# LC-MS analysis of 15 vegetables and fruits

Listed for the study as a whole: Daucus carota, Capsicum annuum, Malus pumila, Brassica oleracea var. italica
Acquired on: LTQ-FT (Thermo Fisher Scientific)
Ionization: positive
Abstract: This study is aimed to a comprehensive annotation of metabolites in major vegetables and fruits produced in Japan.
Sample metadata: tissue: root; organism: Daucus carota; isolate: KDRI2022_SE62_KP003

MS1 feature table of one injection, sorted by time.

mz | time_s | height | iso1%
445.160 | 2276 | 2.8e4 | -
461.136 | 2276 | 2.2e4 | -
468.236 | 2281 | 6.1e4 | -
609.334 | 2281 | 5.1e4 | 36
582.254 | 2283 | 2.5e4 | -
360.149 | 2283 | 9.3e3 | -
341.138 | 2286 | 6.2e4 | 21
600.265 | 2286 | 2.9e4 | -
503.190 | 2286 | 2.8e4 | -
1094.445 | 2286 | 2.5e4 | -
359.148 | 2286 | 2.2e4 | -
613.690 | 2286 | 1.5e4 | -
445.229 | 2286 | 1.0e4 | -
670.710 | 2286 | 9.8e3 | -
822.301 | 2289 | 3.7e4 | -
490.288 | 2289 | 2.1e4 | -
468.142 | 2289 | 1.1e4 | -
285.221 | 2289 | 8.8e3 | -
408.222 | 2292 | 5.4e4 | -
284.095 | 2292 | 2.2e4 | -
440.248 | 2296 | 4.1e4 | -
294.263 | 2296 | 7.4e3 | -
279.160 | 2296 | 3.5e3 | -
353.086 | 2300 | 1.4e4 | -
598.271 | 2300 | 1.4e4 | -
217.069 | 2300 | 3.6e3 | -
468.207 | 2303 | 1.6e4 | -
385.092 | 2308 | 6.9e3 | -
639.345 | 2311 | 6.4e4 | -
570.216 | 2314 | 4.2e4 | -
823.230 | 2314 | 2.9e4 | -
373.128 | 2314 | 2.1e4 | -
523.208 | 2314 | 2.0e4 | -
609.216 | 2314 | 9.9e3 | -
498.255 | 2314 | 8.2e3 | -
459.183 | 2317 | 5.6e4 | 23
351.128 | 2324 | 4.5e4 | -
368.155 | 2324 | 2.3e4 | -
689.333 | 2328 | 5.8e4 | -
363.165 | 2328 | 5.0e4 | -
734.392 | 2328 | 3.4e4 | -
520.202 | 2328 | 3.4e4 | -
525.157 | 2331 | 6.4e4 | -
541.130 | 2331 | 5.1e4 | -
485.165 | 2331 | 4.3e4 | -
508.238 | 2331 | 4.2e4 | -
724.207 | 2331 | 3.4e4 | -
491.212 | 2331 | 3.0e4 | -
350.217 | 2335 | 3.4e4 | -
355.172 | 2335 | 1.2e4 | -
562.951 | 2335 | 9.2e3 | -
385.111 | 2339 | 2.9e4 | -
353.144 | 2339 | 2.4e4 | -
333.190 | 2339 | 1.9e4 | -
847.063 | 2339 | 9.8e3 | -
400.160 | 2339 | 9.6e3 | -
378.356 | 2339 | 4.8e3 | -
663.167 | 2342 | 1.7e4 | -
393.058 | 2342 | 1.5e4 | -
751.767 | 2342 | 6.7e3 | -
432.280 | 2345 | 3.2e4 | -
541.334 | 2345 | 2.8e4 | -
273.257 | 2345 | 4.9e3 | -
415.253 | 2348 | 2.0e4 | -
436.341 | 2348 | 1.6e4 | -
325.139 | 2348 | 1.2e4 | -
377.083 | 2348 | 8.8e3 | -
404.227 | 2350 | 1.7e4 | -
199.988 | 2350 | 6.6e3 | -
665.242 | 2356 | 5.1e4 | -
387.201 | 2356 | 4.1e4 | -
302.105 | 2356 | 2.4e4 | -
425.156 | 2356 | 2.0e4 | -
642.239 | 2362 | 3.5e4 | 32
589.190 | 2362 | 3.3e4 | -
607.201 | 2362 | 1.9e4 | -
647.196 | 2362 | 1.4e4 | -
501.159 | 2366 | 2.5e4 | -
1381.050 | 2366 | 8.0e3 | -
846.063 | 2366 | 7.3e3 | -
199.029 | 2366 | 7.1e3 | -
266.233 | 2366 | 6.1e3 | -
350.325 | 2366 | 5.3e3 | -
670.270 | 2369 | 2.0e4 | -
483.196 | 2369 | 1.4e4 | -
736.586 | 2369 | 9.8e3 | -
205.071 | 2369 | 5.4e3 | -
635.232 | 2372 | 5.6e4 | 40
705.164 | 2372 | 2.3e4 | -
613.823 | 2372 | 1.8e4 | -
617.335 | 2372 | 1.7e4 | -
435.255 | 2372 | 5.5e3 | -
474.196 | 2375 | 4.0e4 | -
411.128 | 2375 | 3.8e4 | -
440.147 | 2375 | 2.3e4 | -
537.191 | 2380 | 5.5e3 | -
487.119 | 2384 | 1.2e4 | -
195.087 | 2384 | 4.6e3 | -
624.186 | 2393 | 2.1e4 | -
333.299 | 2393 | 1.2e4 | -
